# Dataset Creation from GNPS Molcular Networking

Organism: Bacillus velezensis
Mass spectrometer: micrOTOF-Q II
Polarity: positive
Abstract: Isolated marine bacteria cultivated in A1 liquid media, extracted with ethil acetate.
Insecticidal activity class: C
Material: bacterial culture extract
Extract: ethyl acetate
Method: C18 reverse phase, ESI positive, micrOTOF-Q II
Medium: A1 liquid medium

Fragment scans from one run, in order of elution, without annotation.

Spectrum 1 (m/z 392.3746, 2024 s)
MZ: 85.0937 105.0665 297.2230 299.2897 319.2966 335.0407 374.3169 375.3447 377.3179 389.2638 389.9930 390.2860
intensity: 45 48 42 45 79 24 30 100 44 40 6 86

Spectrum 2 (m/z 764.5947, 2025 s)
MZ: 101.0672 102.1238 103.1255 109.0985 255.2329 266.9928 283.2635 284.2610 285.0073 286.0125 299.0632 300.0653 301.0549 356.0630 357.0650 371.0983 372.0958 373.0956 374.1075 429.0802 431.0847 738.5021 747.6057 762.1924 762.5839
intensity: 29 100 9 4 8 7 36 14 5 4 7 11 7 5 9 16 23 17 5 6 6 5 4 18 12

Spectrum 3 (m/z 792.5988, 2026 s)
MZ: 115.0708 117.0663 130.1582 131.1572 259.1640 260.1392 283.1867 332.1692 337.1600 357.1917 366.2868 376.3560 383.1525 387.2649 389.3189 398.3648 425.3771 473.3235 475.2826 495.3518 499.3490 537.4048 572.9048 575.3629 664.4325 691.8525
intensity: 9 11 100 36 8 9 8 5 5 6 6 4 8 5 4 5 7 9 8 5 5 4 8 9 9 7

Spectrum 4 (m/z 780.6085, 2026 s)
MZ: 117.1022 255.2260 256.2354 289.1536 299.0723 301.7062 302.7101 309.2084 311.2366 323.2140 335.7571 341.2503 346.2220 351.2416 355.0580 359.3015 377.2148 395.3607 416.8185 424.4132 429.2665 463.2440 475.3530 506.3426 507.5365 525.3480 582.9465 597.5245 654.5978 692.4564 707.4778 734.5096 735.5026 765.6215 776.3235 780.6191
intensity: 2 25 6 3 3 4 2 4 3 2 3 2 2 4 4 4 3 2 2 3 3 3 4 3 4 4 3 2 3 2 2 3 2 2 3 100

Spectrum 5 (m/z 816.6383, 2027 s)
MZ: 112.0877 126.1121 127.1139 171.1715 271.1268 278.2145 299.0620 299.7173 301.2774 307.2824 310.3147 314.7446 321.7424 328.7368 336.1604 350.2534 367.2697 369.2476 371.2407 437.2166 447.3203 463.1642 483.3717 496.4960 529.4070 546.3462 648.4266 655.3741 674.6896 678.4466 683.5870 736.4725 788.5580 795.5150 803.5969 816.6311
intensity: 10 13 14 16 11 15 12 26 15 10 17 14 12 18 9 10 15 13 11 12 15 10 10 11 17 9 9 11 10 9 10 10 9 12 12 100

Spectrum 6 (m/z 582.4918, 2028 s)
MZ: 301.2704 302.2718 319.2807 359.3242 360.3195 377.3186 565.4608 582.4928
intensity: 60 13 4 5 3 3 3 100

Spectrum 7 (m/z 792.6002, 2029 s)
MZ: 130.1581 131.1620 664.4780
intensity: 100 19 4

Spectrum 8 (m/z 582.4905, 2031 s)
MZ: 111.1186 301.2701 302.2763 359.3126 360.3148 417.3534 582.4895
intensity: 3 60 10 12 4 3 100

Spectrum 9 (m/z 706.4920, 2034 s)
MZ: 327.0814 383.1431 384.1464 439.1976 440.2007 495.2649 496.2668 607.3858 608.3975 663.4506 664.4532 665.4624
intensity: 4 15 4 36 10 26 10 18 6 100 46 8

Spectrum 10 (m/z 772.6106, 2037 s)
MZ: 55.9441 110.0568 111.0809 113.1275 271.1968 274.1846 279.1434 282.0354 301.3030 302.2681 323.2063 325.1888 337.2472 341.2321 389.7674 407.2444 431.0973 433.3323 451.3836 470.3351 497.2693 558.6188 618.4080 649.4308 663.4385 664.4397 687.4346 706.5032 721.5279 755.5485 756.5752 756.7178 768.0618 772.6034
intensity: 2 16 6 5 2 4 3 2 4 3 5 3 4 2 5 3 3 5 3 4 4 3 4 3 5 3 5 2 3 3 3 3 2 100

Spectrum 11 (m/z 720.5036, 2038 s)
MZ: 383.1321 384.1382 439.1925 440.1978 495.2651 496.2601 607.3952 608.3907 663.4493 663.6574 664.4487 665.4514 720.5078
intensity: 23 10 43 6 33 10 14 7 100 9 38 5 6

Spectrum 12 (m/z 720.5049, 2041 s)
MZ: 265.1877 323.2276 327.0759 383.1396 384.1331 439.2033 440.2039 495.2627 496.2835 497.2639 551.3261 552.3207 607.3768 663.4492 664.4509
intensity: 5 4 17 21 8 64 11 57 13 5 6 4 23 100 41

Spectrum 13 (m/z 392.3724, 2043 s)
MZ: 147.1099 260.2001 279.1611 285.2926 286.0243 286.3100 325.7322 341.6728 343.3114 344.1184 375.3536 375.7827 376.3501 377.8801 378.3442 390.2501
intensity: 36 10 18 49 5 9 8 8 100 4 16 16 13 12 22 22

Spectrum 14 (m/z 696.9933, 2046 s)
MZ: 97.0859 115.0760 117.0879 131.1047 262.7078 270.7396 273.1770 275.1674 291.2226 297.2750 298.7221 300.7307 309.7080 311.2862 328.7394 331.2557 357.3463 371.3583 383.1133 385.2064 387.2194 389.2552 408.3012 427.3579 428.4283 445.2650 447.2755 505.3356 543.3989 603.3964 621.4281 665.4462 678.5644 679.4796 681.5217 694.5099
intensity: 70 93 67 55 72 58 70 54 49 51 68 50 52 79 66 58 58 52 52 55 58 71 100 58 50 76 50 82 61 73 52 58 63 64 95 51

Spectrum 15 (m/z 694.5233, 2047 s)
MZ: 105.1187 117.0925 175.1461 265.1979 272.1727 273.1752 291.2245 292.2094 294.8273 309.2627 311.1926 313.1833 317.7107 337.2382 349.2480 367.3180 369.2167 387.2231 389.2456 390.2445 407.2980 408.2963 429.2690 439.1900 445.2718 447.2837 449.3189 483.3673 487.3177 495.2824 563.3738 622.4388 657.4849 663.4467 664.4360 679.5053
intensity: 20 74 24 26 53 23 59 21 25 52 26 20 20 25 22 21 24 30 37 21 23 20 25 25 32 47 20 21 32 27 31 23 25 100 62 32

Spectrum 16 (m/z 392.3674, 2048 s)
MZ: 103.0921 117.0928 147.1006 283.9611 284.2922 285.2754 286.2786 294.7928 343.3200 344.1522 344.3167 375.3463 375.8214 375.9963 377.3404 389.2371 392.3693
intensity: 23 18 20 7 12 100 11 6 52 11 60 56 6 7 12 23 9

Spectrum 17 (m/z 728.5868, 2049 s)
MZ: 301.2721 685.4325 686.4340 687.4395 726.4567 728.5847
intensity: 6 100 57 10 7 61

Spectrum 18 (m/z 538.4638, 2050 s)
MZ: 102.0537 108.0916 111.1049 113.0663 131.1005 158.1250 173.8431 257.2442 264.2653 275.2500 282.2878 283.2686 284.2507 290.0883 299.3340 302.2591 310.3011 315.2861 316.2947 327.2195 328.2042 333.2880 333.3919 373.3208 374.3401 391.3500 403.0809 431.3756 440.3624 445.3345 500.4501 521.4434 521.5622 534.4130 536.5975 538.4648
intensity: 5 6 5 8 4 6 5 14 6 5 9 8 5 5 7 6 4 92 21 8 5 5 5 19 7 5 5 7 6 4 4 5 4 5 15 100

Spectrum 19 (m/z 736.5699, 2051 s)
MZ: 117.0831 123.1430 255.2287 284.7883 285.2317 309.2975 317.2090 332.1392 368.2261 383.1415 389.2465 415.2515 439.2064 440.2002 495.2613 548.3381 608.4086 663.4536 664.4528 664.9251 665.4837 733.5435 733.8245 734.5458 736.5805
intensity: 5 5 19 4 3 5 4 4 4 9 5 3 15 4 14 4 6 29 17 4 4 36 5 79 100

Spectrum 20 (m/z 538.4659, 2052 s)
MZ: 131.1049 315.2859 316.2986 327.2064 333.2925 373.3286 374.3358 538.4634
intensity: 10 100 14 4 9 19 9 92

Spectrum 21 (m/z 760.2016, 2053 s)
MZ: 101.0671 102.1249 266.9969 281.0481 285.0089 286.0056 297.0842 299.0594 300.0631 301.0613 341.0165 355.0674 356.0682 357.0700 359.0286 371.0999 372.1019 373.0979 374.0927 429.0870 430.0882 431.0834 445.1174 446.1235 447.1077 760.1979
intensity: 6 13 6 18 16 6 12 44 11 5 4 35 14 9 8 100 35 19 4 18 7 5 20 7 7 25

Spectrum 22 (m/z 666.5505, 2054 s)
MZ: 130.0292 145.1202 258.1796 259.1674 289.2348 309.2223 311.2845 312.2920 327.0768 328.0858 329.0746 383.1385 384.1260 385.1485 403.1677 427.8052 439.1996 440.1964 441.2073 491.3183 495.2550 496.2692 505.3165 506.3268 551.3212 552.3246 554.3281 607.3897 608.3959 609.3889 610.3759 636.4174 649.5198 650.5472 663.4438 664.4541
intensity: 6 28 6 8 19 7 14 6 44 16 10 100 40 14 6 8 34 28 11 7 28 17 11 7 32 28 9 52 36 17 11 6 14 7 59 90

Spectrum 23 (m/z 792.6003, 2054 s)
MZ: 130.1571 131.1575 792.5943
intensity: 100 14 9

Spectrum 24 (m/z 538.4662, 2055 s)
MZ: 131.1029 257.2421 315.2880 316.2914 333.2890 373.3285 374.3305 521.4349 538.4669
intensity: 11 5 85 23 4 7 4 4 100

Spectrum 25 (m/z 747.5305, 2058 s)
MZ: 133.0797 265.1554 269.1292 274.1777 276.1416 295.6846 314.2433 341.2173 341.3394 342.3501 355.7849 377.8105 385.3651 386.3599 421.2333 421.8301 440.1982 447.2790 451.9567 495.2569 546.8653 562.2946 607.3948 613.3419 646.5016 652.4135 663.4639 712.5287 728.5440 739.0240 739.1849 739.5020 741.0562 742.4830 744.5771 745.5790
intensity: 50 19 20 23 19 27 18 21 41 20 25 36 24 24 37 29 24 21 19 22 17 18 18 22 21 19 37 19 33 52 19 37 17 26 51 100

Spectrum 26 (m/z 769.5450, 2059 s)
MZ: 101.0624 102.1181 103.1276 110.0557 243.1468 270.7238 276.1433 282.1935 283.1752 299.0732 305.8043 307.2616 334.2769 341.3330 355.0622 356.2896 358.2589 364.2350 371.0972 372.0988 375.2297 378.8066 380.7764 400.3235 428.7705 441.0869 461.6627 477.7665 485.2914 559.8616 638.4053 685.4039 712.9886 755.5938 762.0151 767.6305
intensity: 24 46 45 32 31 31 24 30 79 43 30 29 25 51 34 30 30 26 100 40 30 31 39 30 26 40 26 31 28 27 26 28 25 36 29 35

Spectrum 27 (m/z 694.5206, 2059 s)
MZ: 115.0719 117.0860 273.1780 291.2116 302.2036 303.2026 309.2680 313.2000 328.7502 331.2191 349.2548 350.2467 350.3485 371.2364 389.2444 407.3014 429.2794 439.1982 445.2749 447.2896 448.2863 465.3345 483.3574 487.3338 495.2774 505.3261 506.3358 523.3810 541.4031 558.4060 563.3715 619.3878 621.4194 679.4418 680.5065 694.5251
intensity: 65 71 91 74 27 26 98 52 29 63 55 28 28 32 66 59 72 54 80 100 31 34 30 34 38 77 40 43 29 29 45 33 95 57 50 38

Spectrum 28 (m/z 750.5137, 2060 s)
MZ: 97.0823 113.0575 117.0906 284.7169 287.1441 298.3114 299.7198 318.2084 328.2640 333.1924 333.7645 334.2688 341.3401 343.7834 348.2750 358.2643 372.0954 377.2231 378.3107 396.7824 415.2427 417.3060 421.2419 429.2950 440.7769 469.3338 499.3279 602.4440 604.4094 739.5363 739.7556 740.0400 745.0354 747.5477 748.0156 748.5339
intensity: 34 28 74 29 36 44 34 26 40 53 38 28 54 29 26 27 28 39 35 27 60 30 37 34 39 31 26 31 33 45 28 42 28 71 69 100

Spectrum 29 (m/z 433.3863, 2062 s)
MZ: 105.0633 119.0774 198.2554 227.2559 277.0102 291.1884 313.2862 389.3738 390.1452 393.2992 394.2404 397.3639 413.9551 414.4734 431.3314 431.4432 431.7580
intensity: 44 69 39 33 23 59 48 56 61 39 30 16 10 48 72 100 28

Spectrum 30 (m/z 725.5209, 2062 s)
MZ: 123.0819 133.0876 276.1501 289.1639 301.2711 334.2709 336.2675 341.3396 342.3474 353.2133 355.7968 356.3050 377.8068 385.3657 386.3733 399.8070 407.3358 421.1128 439.2014 440.2007 443.8488 546.8223 561.4658 590.8505 591.3683 663.4384 664.4675 685.4238 686.4505 695.4783 701.3942 717.0104 717.5076 718.0039 722.5367 723.5126
intensity: 9 10 11 10 28 10 16 62 15 10 17 9 10 30 10 12 17 9 9 14 9 11 9 12 9 21 16 100 37 9 9 33 21 8 11 27
